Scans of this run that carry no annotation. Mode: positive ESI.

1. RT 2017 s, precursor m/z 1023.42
#MZ;I(rel)
1006.84;9
1005.78;17
1004.81;43
910.73;4
909.72;10
892.67;4
891.68;11
873.67;5
864.70;4
863.67;6
794.68;8
686.50;41
685.51;100
681.53;6
672.52;4
671.48;20
667.53;12
663.54;4
582.45;7
564.49;4
555.43;4
554.45;7
536.45;5
487.44;4
469.47;4
441.38;17
395.35;5
356.30;4

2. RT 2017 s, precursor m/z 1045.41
#MZ;I(rel)
1026.79;14
973.78;15
972.82;29
946.82;11
945.68;14
932.70;17
931.71;31
902.75;11
901.78;12
819.60;11
818.56;13
814.55;14
802.59;15
801.57;36
800.61;100
729.61;16
728.58;37
708.47;28
707.50;86
693.44;26
595.35;16
594.41;54
481.31;23
464.32;25
463.31;88
392.32;15
391.30;46
320.33;14

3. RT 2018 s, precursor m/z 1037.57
#MZ;I(rel)
1020.76;10
1019.76;15
1018.80;29
924.74;6
923.76;12
906.71;5
905.74;9
887.61;6
878.79;4
877.73;7
808.68;8
792.55;5
696.52;4
695.51;6
687.46;5
686.49;38
685.53;100
677.52;5
668.53;7
667.51;15
596.48;7
554.37;10
536.39;7
508.45;7
441.35;14
423.22;4
395.23;4
370.35;4

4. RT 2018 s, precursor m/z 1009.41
#MZ;I(rel)
992.77;10
991.78;35
990.78;69
973.79;6
909.65;13
895.60;8
877.71;12
859.65;6
849.59;9
780.65;9
764.60;7
686.51;15
685.47;63
681.50;9
672.47;28
671.50;100
667.53;14
658.50;15
657.49;36
653.48;17
639.51;7
568.49;8
554.40;14
522.44;6
455.38;7
442.30;8
441.34;21
395.30;8

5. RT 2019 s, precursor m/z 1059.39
#MZ;I(rel)
1041.83;11
1040.81;13
1030.84;9
988.85;10
987.85;13
986.82;22
946.71;10
945.69;40
832.65;12
816.57;13
815.59;43
814.61;100
743.57;18
742.59;32
717.58;8
716.58;10
708.55;32
707.53;90
671.56;20
595.35;13
594.38;53
481.31;21
464.29;17
463.30;81
392.37;9
391.35;41
375.39;8
320.33;10

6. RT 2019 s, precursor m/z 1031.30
#MZ;I(rel)
1012.74;17
1002.79;18
959.75;16
958.80;30
932.70;24
931.70;42
917.77;18
802.58;15
801.57;38
800.58;100
787.55;23
786.56;49
729.58;16
728.58;30
714.57;21
707.54;34
694.38;16
693.47;83
679.49;32
595.39;15
594.41;43
580.34;19
481.34;29
464.28;25
463.30;88
449.29;30
391.32;53
377.31;16

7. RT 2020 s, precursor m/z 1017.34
#MZ;I(rel)
998.73;19
988.77;14
945.73;15
944.82;26
918.68;24
917.70;43
873.68;15
804.54;19
800.55;15
787.54;48
786.56;100
715.55;21
714.55;34
693.50;34
680.50;15
679.47;52
665.44;16
643.53;15
580.36;24
481.30;13
467.28;16
464.31;14
463.32;40
449.30;36
435.23;21
391.32;23
378.28;14
377.29;31

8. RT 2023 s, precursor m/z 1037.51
#MZ;I(rel)
1020.88;6
1019.81;17
1018.82;30
1001.82;4
1000.82;4
924.77;4
923.73;10
906.69;5
905.69;9
887.72;4
877.67;6
792.64;5
774.59;4
695.56;4
687.51;4
686.50;25
685.52;100
677.59;4
668.43;4
667.54;10
596.48;7
578.48;4
555.43;3
554.44;10
536.40;5
508.34;5
483.40;3
441.32;11

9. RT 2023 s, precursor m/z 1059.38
#MZ;I(rel)
1041.81;7
1040.82;15
1030.84;13
987.78;13
986.83;18
946.69;14
945.75;27
915.83;10
833.61;9
832.60;12
816.64;9
815.58;32
814.61;100
743.60;14
742.63;34
717.52;7
708.51;19
707.53;77
671.58;12
595.44;15
594.43;44
481.32;20
464.28;20
463.32;66
392.33;8
391.34;45
365.36;9
320.34;11

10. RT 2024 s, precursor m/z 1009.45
#MZ;I(rel)
992.75;8
991.80;39
990.80;73
972.75;9
910.70;8
909.76;12
895.76;8
877.74;11
859.62;10
849.70;10
778.59;7
686.48;15
685.47;56
681.53;9
672.53;26
671.51;100
667.54;11
658.44;11
657.44;33
654.52;7
653.47;13
582.44;7
568.45;9
554.35;13
546.45;8
540.39;10
441.35;17
427.32;9

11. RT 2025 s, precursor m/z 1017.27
#MZ;I(rel)
998.79;13
945.71;14
944.75;25
919.73;11
918.69;23
917.70;39
903.63;10
873.78;18
788.60;12
787.52;34
786.57;100
772.55;12
714.61;32
693.48;29
680.51;15
679.49;70
665.45;25
643.53;13
594.39;15
580.35;24
566.43;15
467.24;15
463.31;27
450.23;13
449.26;56
435.30;23
391.34;14
377.37;28

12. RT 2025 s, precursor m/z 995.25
#MZ;I(rel)
978.77;6
977.82;32
976.76;72
959.73;6
958.71;10
877.69;10
863.72;10
766.68;8
764.70;7
672.51;16
671.48;53
668.56;6
667.54;11
658.45;27
657.47;100
653.47;8
649.47;8
644.44;7
643.48;41
639.44;20
631.51;7
568.45;10
554.51;6
540.42;10
526.38;7
455.40;8
441.31;11
427.25;21

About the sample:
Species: Actinobacteria
Mass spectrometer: amaZon ETD
Preparation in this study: 1 L cultures in IPS-2 medium extracted with EtOAc or BuOH; 100 ug analysed by LC-MS/MS on amaZon ETD ion trap.
Method: amaZon ETD ion trap
Medium: IPS-2
Strain: CNX657
Extract: butanol
Dataset: actinomycete CNQ796, CNQ027, CNP993, CNP994, CNT335, CNX449, CNX657 extracts
Keywords: actinobacteria
Accession: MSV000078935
